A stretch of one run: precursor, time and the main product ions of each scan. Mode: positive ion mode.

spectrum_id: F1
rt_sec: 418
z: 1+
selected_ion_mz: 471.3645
x: [165.088, 177.088, 181.120, 325.235]
rel: [999, 46, 689, 323]

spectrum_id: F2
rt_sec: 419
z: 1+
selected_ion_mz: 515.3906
x: [165.088, 181.120, 253.178, 325.235]
rel: [999, 938, 41, 434]

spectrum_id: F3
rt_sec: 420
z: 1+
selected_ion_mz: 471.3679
x: [165.088, 177.088, 181.120, 325.235]
rel: [999, 41, 753, 440]

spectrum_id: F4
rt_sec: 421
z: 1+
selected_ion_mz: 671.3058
x: [207.116, 407.223, 421.241, 423.219, 437.234, 451.249, 465.229, 479.248, 509.293, 535.268, 551.258, 553.280, 567.299, 611.286, 653.301, 671.307]
rel: [31, 33, 48, 46, 74, 87, 149, 43, 43, 64, 44, 62, 225, 123, 129, 999]

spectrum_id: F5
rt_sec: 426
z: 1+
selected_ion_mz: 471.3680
x: [165.088, 177.088, 179.104, 181.120, 325.235]
rel: [999, 46, 46, 999, 632]

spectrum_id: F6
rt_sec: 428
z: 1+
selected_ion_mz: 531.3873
x: [119.086, 163.073, 165.089, 177.088, 179.104, 181.120, 193.120, 195.100, 251.162, 281.173, 283.188, 309.204, 337.236, 355.246, 383.277, 385.257, 413.288]
rel: [207, 193, 204, 999, 226, 84, 330, 90, 222, 252, 81, 204, 81, 61, 53, 40, 88]

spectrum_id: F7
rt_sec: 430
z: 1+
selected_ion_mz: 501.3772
x: [163.073, 165.088, 177.088, 179.104, 181.120, 193.120, 195.135, 223.130, 239.161, 251.162, 253.177, 267.193, 295.188, 323.219, 325.235, 355.245, 383.277]
rel: [583, 644, 505, 767, 451, 177, 65, 355, 81, 999, 213, 165, 136, 44, 251, 172, 375]

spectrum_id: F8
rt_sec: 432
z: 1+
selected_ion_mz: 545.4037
x: [163.073, 177.088, 179.104, 193.120, 223.132, 237.146, 283.188, 295.188, 309.204, 311.219, 323.219]
rel: [892, 512, 999, 834, 69, 130, 66, 293, 54, 109, 79]

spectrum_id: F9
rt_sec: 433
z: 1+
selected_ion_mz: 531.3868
x: [163.073, 165.088, 177.088, 179.104, 181.120, 193.120, 195.134, 223.130, 239.161, 251.162, 253.141, 253.178, 267.193, 281.173, 295.189, 309.204, 311.220, 325.235, 337.236, 339.254, 355.245, 383.278]
rel: [370, 320, 999, 463, 147, 368, 50, 283, 49, 651, 71, 103, 129, 89, 71, 190, 101, 96, 112, 45, 203, 226]

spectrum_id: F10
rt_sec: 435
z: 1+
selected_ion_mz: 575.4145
x: [163.072, 177.088, 179.104, 193.120, 237.146, 281.172, 309.202, 385.257, 413.287]
rel: [142, 999, 199, 619, 87, 175, 126, 43, 53]

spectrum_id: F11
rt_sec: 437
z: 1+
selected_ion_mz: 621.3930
x: [76.897, 142.939, 164.920, 168.190, 471.286, 515.316, 529.325, 553.293, 563.350, 603.381, 621.390]
rel: [30, 179, 73, 33, 35, 36, 35, 104, 367, 47, 999]

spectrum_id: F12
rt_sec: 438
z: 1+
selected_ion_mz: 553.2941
x: [142.939, 553.293]
rel: [999, 340]

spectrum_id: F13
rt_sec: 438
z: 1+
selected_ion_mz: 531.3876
x: [163.073, 165.089, 177.088, 179.104, 181.120, 193.119, 194.967, 223.130, 237.145, 239.162, 251.162, 253.177, 265.177, 267.191, 283.187, 295.187, 309.204, 323.220, 325.235, 355.246, 383.276, 514.015]
rel: [543, 615, 999, 672, 406, 323, 68, 711, 64, 202, 671, 447, 121, 77, 74, 168, 117, 104, 201, 311, 230, 77]

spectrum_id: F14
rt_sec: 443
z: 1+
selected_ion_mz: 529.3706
x: [177.088, 193.120, 237.147, 281.172, 309.203, 413.287]
rel: [999, 727, 82, 138, 112, 59]

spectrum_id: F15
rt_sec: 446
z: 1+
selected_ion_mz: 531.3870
x: [177.088, 193.120, 281.172, 309.203, 413.287]
rel: [999, 439, 145, 167, 85]

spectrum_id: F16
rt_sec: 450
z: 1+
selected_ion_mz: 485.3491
x: [177.089, 193.120, 281.173, 309.203]
rel: [999, 590, 67, 173]

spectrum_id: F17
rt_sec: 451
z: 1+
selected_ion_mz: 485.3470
x: [177.088, 193.120, 209.151, 281.172, 309.203, 413.288]
rel: [999, 571, 46, 60, 160, 69]

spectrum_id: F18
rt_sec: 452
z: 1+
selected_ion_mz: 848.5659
x: [347.220, 425.752, 426.884, 443.278, 745.501, 782.949, 789.494]
rel: [216, 44, 41, 256, 999, 42, 64]

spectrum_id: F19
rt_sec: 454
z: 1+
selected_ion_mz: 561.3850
x: [177.088, 193.120, 237.146, 265.177, 281.172, 309.203, 413.288]
rel: [999, 431, 139, 56, 204, 193, 84]

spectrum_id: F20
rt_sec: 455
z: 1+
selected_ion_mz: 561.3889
x: [177.088, 193.120, 237.146, 281.172, 309.203, 413.288]
rel: [999, 446, 153, 200, 202, 92]

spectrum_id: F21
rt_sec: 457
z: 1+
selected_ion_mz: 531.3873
x: [177.088, 193.120, 281.172, 309.204, 413.287, 441.319]
rel: [999, 601, 172, 237, 172, 52]

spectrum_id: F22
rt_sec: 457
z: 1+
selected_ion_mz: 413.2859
x: [122.979, 179.104, 193.120, 209.151, 237.146, 297.203]
rel: [54, 46, 999, 112, 55, 52]

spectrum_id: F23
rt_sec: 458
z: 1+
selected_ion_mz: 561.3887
x: [177.088, 193.120, 237.146, 265.177, 281.172, 309.204, 413.286]
rel: [999, 454, 129, 78, 242, 177, 80]

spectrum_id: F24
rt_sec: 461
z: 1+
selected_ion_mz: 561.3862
x: [177.088, 193.120, 237.146, 265.177, 281.172, 309.204, 413.287, 441.319]
rel: [999, 421, 146, 59, 216, 183, 69, 47]

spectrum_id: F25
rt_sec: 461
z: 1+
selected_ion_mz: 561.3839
x: [95.086, 177.088, 193.120, 237.146, 265.177, 281.172, 309.204, 337.235, 413.287, 441.319]
rel: [43, 999, 513, 181, 71, 218, 175, 42, 77, 48]

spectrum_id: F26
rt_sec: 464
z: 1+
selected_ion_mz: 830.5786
x: [82.075, 100.112, 137.060, 144.102, 365.179, 433.977, 522.379, 798.552, 830.578]
rel: [51, 133, 67, 94, 50, 55, 97, 195, 999]

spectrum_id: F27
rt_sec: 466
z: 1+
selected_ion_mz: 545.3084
x: [115.037, 263.053, 283.263, 545.308]
rel: [75, 894, 863, 999]

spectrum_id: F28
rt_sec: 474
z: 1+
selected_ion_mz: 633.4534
x: [177.088, 193.120, 207.099, 223.131, 237.146, 267.158, 283.189, 295.193, 309.203, 339.217, 399.272, 449.030, 511.213]
rel: [999, 805, 46, 153, 85, 116, 42, 41, 117, 43, 82, 42, 43]

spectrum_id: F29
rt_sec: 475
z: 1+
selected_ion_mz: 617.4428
x: [131.106, 163.073, 177.089, 179.104, 193.119, 195.135, 223.131, 251.162, 267.193, 291.193, 293.210, 311.218, 347.220, 349.237, 383.276, 617.439]
rel: [12, 104, 101, 191, 28, 30, 24, 287, 114, 134, 12, 17, 61, 15, 44, 999]

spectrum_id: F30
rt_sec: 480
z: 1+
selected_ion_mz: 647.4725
x: [163.073, 177.088, 179.104, 193.120, 237.146, 251.162, 253.142, 265.177, 267.193, 281.172, 309.204, 337.234]
rel: [124, 999, 281, 579, 72, 301, 46, 42, 123, 71, 171, 64]

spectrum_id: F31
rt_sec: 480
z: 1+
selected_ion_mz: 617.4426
x: [163.073, 177.088, 179.104, 193.120, 195.136, 223.130, 239.161, 251.162, 267.193, 291.194, 295.188, 311.219, 347.218, 383.277, 617.439]
rel: [73, 76, 162, 57, 20, 53, 28, 105, 42, 63, 13, 11, 22, 47, 999]

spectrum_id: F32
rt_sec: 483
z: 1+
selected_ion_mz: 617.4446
x: [163.073, 177.088, 179.104, 193.120, 195.135, 223.130, 237.145, 239.162, 251.162, 291.193, 295.188, 311.219, 617.438]
rel: [176, 144, 328, 194, 37, 138, 13, 86, 19, 83, 36, 34, 999]

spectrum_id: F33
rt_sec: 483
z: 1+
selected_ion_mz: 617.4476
x: [163.073, 177.088, 179.104, 193.120, 195.135, 223.131, 237.146, 239.162, 265.178, 291.194, 295.187, 309.204, 311.219, 347.221, 367.248, 383.277, 617.439]
rel: [283, 238, 550, 345, 77, 125, 30, 76, 26, 98, 62, 32, 60, 39, 24, 24, 999]

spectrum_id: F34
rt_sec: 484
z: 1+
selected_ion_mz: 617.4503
x: [163.073, 177.088, 179.104, 193.120, 195.135, 223.130, 237.146, 239.161, 291.193, 295.187, 309.202, 311.219, 383.275]
rel: [489, 369, 999, 655, 102, 136, 49, 87, 120, 123, 42, 121, 50]

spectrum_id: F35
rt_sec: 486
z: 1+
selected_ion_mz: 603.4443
x: [163.073, 177.088, 179.104, 193.120, 195.136, 223.131, 237.146, 251.162, 267.193, 281.173, 309.203, 337.234, 383.278, 413.289]
rel: [136, 999, 286, 538, 48, 42, 50, 354, 107, 147, 242, 119, 71, 56]

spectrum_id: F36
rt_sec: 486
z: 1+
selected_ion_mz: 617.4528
x: [163.073, 177.088, 179.104, 193.120, 195.135, 223.131, 237.145, 239.161, 291.193, 295.189, 309.201, 311.220, 323.219, 383.280]
rel: [483, 359, 999, 523, 121, 106, 53, 45, 65, 56, 41, 47, 83, 42]

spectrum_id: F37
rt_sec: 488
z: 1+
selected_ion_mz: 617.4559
x: [163.073, 177.088, 179.104, 193.120, 195.135, 237.145, 295.188, 309.204, 311.219, 339.250]
rel: [514, 404, 999, 676, 113, 84, 142, 42, 116, 42]

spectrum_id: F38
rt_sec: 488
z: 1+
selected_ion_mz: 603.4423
x: [163.073, 177.088, 179.104, 193.119, 223.130, 251.161, 253.141, 267.193, 281.173, 297.205, 309.204, 311.219, 323.219, 337.234, 339.251, 383.278, 413.287]
rel: [202, 999, 336, 537, 63, 500, 53, 90, 120, 45, 159, 77, 43, 163, 61, 124, 50]

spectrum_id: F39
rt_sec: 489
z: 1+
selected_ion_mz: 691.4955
x: [177.088, 193.120, 209.151, 237.146, 281.172, 297.203]
rel: [999, 899, 87, 213, 147, 64]

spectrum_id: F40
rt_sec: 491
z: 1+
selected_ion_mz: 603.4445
x: [163.073, 177.088, 179.104, 193.120, 195.135, 223.130, 239.161, 251.161, 265.177, 267.192, 281.171, 295.189, 309.203, 311.219, 323.218, 337.235, 339.251, 383.279, 413.286]
rel: [287, 999, 534, 634, 70, 179, 75, 584, 53, 175, 50, 48, 158, 99, 56, 164, 102, 164, 55]

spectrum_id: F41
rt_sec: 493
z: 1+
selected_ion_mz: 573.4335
x: [163.073, 177.088, 179.104, 193.120, 195.135, 223.130, 239.161, 251.162, 267.192, 295.187, 311.219, 323.219, 383.276, 411.308]
rel: [646, 481, 999, 485, 100, 268, 157, 668, 246, 130, 78, 123, 157, 144]

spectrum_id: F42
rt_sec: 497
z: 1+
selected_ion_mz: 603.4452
x: [163.073, 177.088, 179.104, 180.105, 193.120, 195.135, 223.131, 237.146, 239.162, 251.161, 265.176, 265.253, 295.188, 309.203, 311.219, 337.235, 383.277, 425.418]
rel: [469, 999, 689, 41, 762, 60, 455, 118, 203, 474, 111, 50, 140, 174, 133, 162, 76, 51]

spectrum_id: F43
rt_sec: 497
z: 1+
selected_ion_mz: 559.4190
x: [163.073, 177.088, 179.104, 193.120, 195.136, 223.130, 251.162, 267.193, 281.172, 309.204, 311.221, 337.234, 383.277, 411.309, 413.287]
rel: [223, 999, 323, 433, 49, 54, 456, 98, 63, 201, 44, 233, 153, 44, 70]

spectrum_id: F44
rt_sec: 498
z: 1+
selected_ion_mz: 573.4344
x: [163.073, 177.088, 179.104, 193.120, 237.147, 295.188, 309.202, 311.218, 323.220, 339.251]
rel: [668, 534, 999, 943, 99, 156, 58, 122, 142, 74]

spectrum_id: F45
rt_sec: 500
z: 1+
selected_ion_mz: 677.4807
x: [177.088, 193.119, 209.150, 237.146, 281.172, 297.203, 309.203]
rel: [999, 656, 54, 288, 162, 53, 95]

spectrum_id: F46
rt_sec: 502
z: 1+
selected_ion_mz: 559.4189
x: [163.073, 177.088, 179.104, 193.120, 195.135, 223.130, 237.147, 239.162, 251.162, 265.177, 267.193, 281.172, 295.187, 309.203, 311.219, 323.220, 337.235, 339.252, 383.276, 411.307, 413.285]
rel: [351, 999, 623, 522, 69, 230, 52, 71, 924, 41, 182, 92, 54, 196, 124, 97, 257, 131, 313, 119, 89]

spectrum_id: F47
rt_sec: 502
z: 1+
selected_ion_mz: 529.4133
x: [163.073, 177.088, 179.104, 193.120, 195.135, 223.130, 237.145, 239.162, 251.162, 267.193, 281.172, 295.188, 309.204, 323.219, 383.276, 411.308, 413.288]
rel: [511, 970, 877, 603, 107, 265, 40, 98, 999, 295, 68, 83, 55, 71, 530, 258, 45]

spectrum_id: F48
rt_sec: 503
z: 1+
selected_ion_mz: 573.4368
x: [163.072, 177.088, 179.104, 193.120, 237.146, 265.177, 295.188, 311.220, 323.219, 339.250, 439.934]
rel: [507, 570, 695, 999, 74, 58, 136, 105, 106, 47, 41]

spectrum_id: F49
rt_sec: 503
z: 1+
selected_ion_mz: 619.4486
x: [96.097, 114.136, 177.088, 179.105, 193.119, 196.837, 261.314, 281.172, 309.202, 619.454]
rel: [53, 49, 386, 78, 248, 48, 49, 81, 96, 999]

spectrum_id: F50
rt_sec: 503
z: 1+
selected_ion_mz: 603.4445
x: [135.044, 163.072, 177.088, 179.104, 193.120, 237.146, 251.162, 281.172, 295.187, 309.203, 337.236, 413.287, 441.319, 451.264]
rel: [480, 193, 999, 319, 826, 102, 48, 102, 43, 226, 41, 92, 46, 55]

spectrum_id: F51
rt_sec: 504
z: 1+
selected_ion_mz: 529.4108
x: [163.073, 177.088, 179.104, 193.120, 195.135, 223.130, 239.161, 251.161, 267.193, 295.188, 323.219, 383.276, 411.308]
rel: [500, 683, 966, 420, 132, 381, 197, 999, 318, 54, 113, 635, 267]

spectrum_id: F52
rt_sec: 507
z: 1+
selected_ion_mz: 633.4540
x: [177.088, 193.120, 209.151, 237.145, 265.177, 281.172, 309.202]
rel: [999, 647, 42, 241, 56, 158, 207]

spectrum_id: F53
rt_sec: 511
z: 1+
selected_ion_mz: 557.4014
x: [177.088, 193.120, 209.151, 237.146, 281.172, 309.203, 325.235]
rel: [999, 833, 70, 46, 44, 156, 41]

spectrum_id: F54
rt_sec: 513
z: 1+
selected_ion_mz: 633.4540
x: [177.088, 193.120, 209.151, 237.146, 265.177, 281.172, 309.203, 369.261, 413.287]
rel: [999, 629, 50, 201, 77, 145, 225, 52, 51]

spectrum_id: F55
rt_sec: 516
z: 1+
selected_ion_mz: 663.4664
x: [177.088, 193.120, 209.151, 237.146, 265.177, 281.172, 297.204, 309.202, 325.234, 353.230, 369.260, 663.474]
rel: [999, 579, 70, 271, 216, 163, 46, 210, 46, 45, 49, 92]

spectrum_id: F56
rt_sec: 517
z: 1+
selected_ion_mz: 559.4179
x: [177.088, 193.120, 281.172, 309.203, 337.234, 413.288, 441.318]
rel: [999, 569, 95, 205, 57, 41, 107]

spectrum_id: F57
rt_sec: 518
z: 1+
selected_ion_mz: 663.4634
x: [177.088, 193.119, 209.151, 237.146, 253.179, 265.176, 281.172, 309.203, 325.235, 341.230, 369.262, 413.285]
rel: [999, 683, 59, 393, 44, 194, 225, 232, 70, 50, 75, 76]

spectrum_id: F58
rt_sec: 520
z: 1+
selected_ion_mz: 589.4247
x: [177.088, 193.120, 237.146, 265.176, 281.172, 309.203, 337.234, 369.261, 413.288, 441.317]
rel: [999, 606, 159, 69, 132, 320, 46, 44, 52, 102]

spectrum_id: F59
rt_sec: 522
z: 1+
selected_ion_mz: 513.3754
x: [177.088, 193.120, 309.204, 337.234, 441.317, 469.349]
rel: [999, 687, 165, 73, 73, 43]

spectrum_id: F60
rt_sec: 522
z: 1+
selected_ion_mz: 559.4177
x: [177.088, 193.120, 209.151, 281.172, 309.203, 337.235, 413.287, 441.318]
rel: [999, 657, 42, 110, 231, 78, 85, 128]

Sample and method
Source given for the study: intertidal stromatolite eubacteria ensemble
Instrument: Q Exactive
Preparation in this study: Dried or wet substrate cores extracted with 100% methanol; reverse-phase C18 LC-MS/MS on Q Exactive, positive ESI.
Sample: material: stromatolite substrate core; extract: methanol (100%); method: C18 reverse phase, positive ESI, Q Exactive; core depth: top
Project: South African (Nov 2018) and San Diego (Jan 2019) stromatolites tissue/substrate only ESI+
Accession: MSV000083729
